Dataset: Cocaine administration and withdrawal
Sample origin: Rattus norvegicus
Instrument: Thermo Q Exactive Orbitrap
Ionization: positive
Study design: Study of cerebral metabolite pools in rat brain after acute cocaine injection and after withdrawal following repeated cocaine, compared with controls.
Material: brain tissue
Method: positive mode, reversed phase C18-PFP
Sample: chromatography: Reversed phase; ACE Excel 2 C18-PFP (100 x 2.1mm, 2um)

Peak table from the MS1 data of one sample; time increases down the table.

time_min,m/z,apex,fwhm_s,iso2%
1.81,279.1,4.0e4,3,-
1.82,507.5,6.2e4,3,-
1.82,161.1,3.6e4,7,-
1.82,413.9,1.2e5,2,-
1.82,373.9,3.3e4,2,-
1.83,345.7,1.0e5,4,-
1.83,586.7,9.5e4,2,-
1.83,234.0,8.8e4,2,-
1.83,218.1,7.1e4,3,-
1.83,532.6,6.3e4,3,-
1.83,128.3,6.1e4,2,-
1.83,144.2,5.4e4,3,-
1.83,452.1,4.4e4,2,-
1.83,295.1,4.0e4,3,-
1.83,342.0,3.9e4,3,-
1.83,287.2,3.4e4,2,-
1.83,305.0,3.2e4,2,-
1.84,346.1,1.2e5,3,-
1.84,151.2,6.7e4,39,-
1.84,400.1,3.4e4,1,-
1.84,531.4,3.2e4,3,-
1.84,338.1,9.3e4,3,-
1.84,391.9,4.8e4,3,-
1.84,336.9,3.6e4,3,-
1.85,336.4,6.6e4,2,-
1.85,243.1,4.7e4,3,-
1.85,83.0,3.6e4,4,-
1.85,302.3,3.4e4,2,-
1.85,353.2,3.1e4,9,-
1.85,339.8,2.9e4,4,-
1.85,300.0,2.8e4,4,-
1.86,246.2,6.3e4,2,-
1.86,333.8,5.4e4,2,-
1.86,264.1,3.6e4,2,-
1.86,412.0,3.5e4,3,-
1.86,441.7,1.1e5,2,-
1.86,225.2,1.1e5,3,-
1.86,362.0,8.0e4,2,-
1.86,226.0,7.7e4,2,-
1.86,264.9,5.0e4,2,-
1.86,279.0,4.2e4,3,-
1.86,415.9,2.8e4,2,-
1.87,363.8,5.7e4,2,-
1.87,227.1,5.4e4,4,-
1.87,310.0,3.7e4,2,-
1.87,296.9,2.8e4,2,-
1.88,277.1,6.3e4,2,-
1.88,260.1,2.8e4,3,-
1.88,203.2,5.5e4,2,-
1.88,413.1,4.0e4,2,-
1.89,550.6,7.6e4,2,-
1.89,251.2,3.3e4,3,-
1.90,404.2,6.3e4,3,-
1.90,398.2,3.3e4,3,-
1.90,553.1,3.2e4,4,19
1.91,478.9,8.2e4,3,-
1.91,490.1,6.1e4,2,-
1.91,160.2,3.5e4,3,-
1.91,352.1,9.1e4,7,-
1.91,418.1,8.2e4,2,-
1.91,478.6,5.7e4,3,-
1.91,607.1,5.7e4,2,-
1.91,637.9,3.9e4,2,-
1.91,364.6,2.9e4,2,-
1.91,629.5,2.9e4,2,-
1.92,257.1,1.1e5,2,-
1.92,384.9,7.7e4,2,-
1.92,242.2,3.4e4,2,-
1.92,462.4,3.4e4,3,-
1.93,551.0,1.1e5,2,-
1.93,536.3,9.0e4,3,-
1.93,503.8,3.3e4,7,-
1.94,343.1,1.1e5,3,-
1.94,223.2,6.5e4,5,-
1.94,500.9,6.0e4,4,-
1.94,402.5,5.3e4,2,-
1.95,189.2,1.2e5,2,-
1.95,519.4,5.9e4,3,-
1.95,514.0,5.1e4,2,-
1.95,536.9,4.5e4,2,-
1.95,219.1,4.2e4,3,-
1.95,504.2,4.0e4,4,25
1.95,226.1,3.9e4,2,-
1.95,195.1,1.0e5,7,-
1.95,212.1,1.0e5,5,-
1.95,371.2,8.6e4,2,-
1.95,246.2,6.8e4,2,-
1.95,402.2,3.6e4,4,-
1.95,298.1,3.3e4,3,-
1.96,492.4,5.8e4,2,-
1.96,264.0,3.7e4,3,-
1.96,351.4,3.6e4,2,-
1.96,681.9,3.1e4,3,-
1.97,249.3,9.4e4,8,-
1.97,164.9,5.3e4,4,-
1.97,234.1,4.6e4,3,-
1.97,434.2,4.0e4,3,-
1.97,155.2,3.7e4,19,-
1.97,149.2,3.5e4,10,-
1.97,435.0,3.0e4,3,-
1.97,80.3,2.8e4,18,-
1.97,525.0,4.5e4,3,-
1.97,445.8,4.4e4,1,-
1.97,260.2,3.8e4,2,-
1.97,420.1,2.9e4,3,-
1.98,524.5,3.2e4,4,-
1.98,532.3,2.7e4,3,-
1.99,361.4,4.1e4,3,-
1.99,403.8,3.4e4,2,-
1.99,594.1,1.1e5,3,12
1.99,281.0,4.1e4,3,-
1.99,460.3,2.9e4,4,-
2.00,461.0,1.2e5,2,21
2.00,601.7,1.1e5,3,-
2.00,602.6,8.5e4,2,-
2.00,492.2,6.1e4,2,-
2.00,242.2,5.6e4,2,-
2.00,319.0,5.4e4,2,-
2.00,437.4,3.4e4,4,-
2.00,238.2,3.2e4,2,-
2.01,478.6,5.1e4,2,-
2.01,184.2,4.2e4,4,-
2.01,437.9,3.4e4,3,-
2.02,520.0,8.5e4,2,20
2.02,374.4,7.6e4,4,-
2.02,576.9,4.6e4,2,-
2.03,512.3,1.2e5,2,21
2.03,379.0,6.2e4,2,-
2.03,749.3,6.0e4,2,-
2.03,380.2,5.7e4,2,-
2.03,382.2,4.5e4,4,-
2.03,475.0,3.5e4,3,-
2.03,590.0,3.2e4,3,-
2.03,409.4,3.0e4,3,-
2.03,578.3,9.5e4,2,-
2.03,715.9,7.7e4,2,-
2.03,579.0,7.1e4,3,-
2.03,257.1,5.8e4,2,-
2.03,381.2,4.4e4,3,-
2.03,545.6,3.9e4,3,-
2.03,546.4,3.1e4,3,-
2.03,768.2,2.9e4,3,-
2.04,545.9,6.5e4,3,20
2.04,201.1,6.4e4,3,-
2.04,364.0,4.4e4,3,-
2.04,341.4,4.4e4,2,-
2.04,427.9,3.6e4,2,-
2.04,698.9,3.4e4,3,-
2.04,233.2,3.3e4,3,-
2.04,589.6,3.2e4,4,-
2.05,232.2,4.7e4,2,-
2.05,202.0,4.3e4,18,-
2.05,452.3,3.9e4,2,-
2.05,231.1,3.4e4,3,-
2.05,264.0,3.4e4,2,-
2.05,352.2,3.2e4,3,-
2.05,212.1,1.1e5,2,-
2.05,420.0,7.1e4,2,11
2.05,419.2,6.3e4,3,-
2.05,665.8,5.5e4,3,-
2.05,351.3,4.7e4,3,-
2.05,230.0,3.3e4,2,-
2.06,229.0,7.7e4,2,-
2.06,666.2,5.4e4,2,-
2.07,625.2,7.1e4,2,-
2.07,551.1,5.7e4,3,-
2.07,261.1,5.3e4,3,-
2.08,438.8,1.1e5,2,-
2.08,591.0,5.3e4,2,-
2.08,228.2,4.3e4,8,-
2.09,416.7,1.2e5,2,-
2.09,238.2,6.9e4,2,-
2.09,237.3,4.4e4,2,-
2.10,509.8,1.2e5,3,-
2.10,368.2,6.8e4,2,-
2.10,472.3,4.1e4,4,-
2.10,937.8,4.1e4,2,-
2.10,509.2,3.6e4,2,-
2.10,474.1,3.0e4,2,-
2.10,679.2,2.8e4,2,-
2.10,468.8,1.1e5,2,-
2.10,471.4,5.8e4,3,-
2.10,399.3,3.7e4,2,-
2.10,402.5,3.4e4,4,-
2.10,515.4,3.4e4,2,-
2.10,553.1,3.3e4,3,-
2.10,508.2,3.0e4,2,-
2.10,502.4,2.9e4,2,-
2.10,504.6,2.8e4,5,-
2.11,367.5,7.5e4,2,-
2.12,423.3,6.3e4,3,-
2.12,375.0,6.0e4,3,-
2.12,520.0,5.3e4,2,-
2.12,295.1,3.6e4,2,-
2.12,357.1,3.3e4,2,-
2.12,511.2,3.3e4,1,-
2.12,542.0,2.9e4,3,-
2.12,381.1,2.8e4,4,-
2.12,380.6,5.8e4,3,-
2.12,471.8,5.0e4,3,-
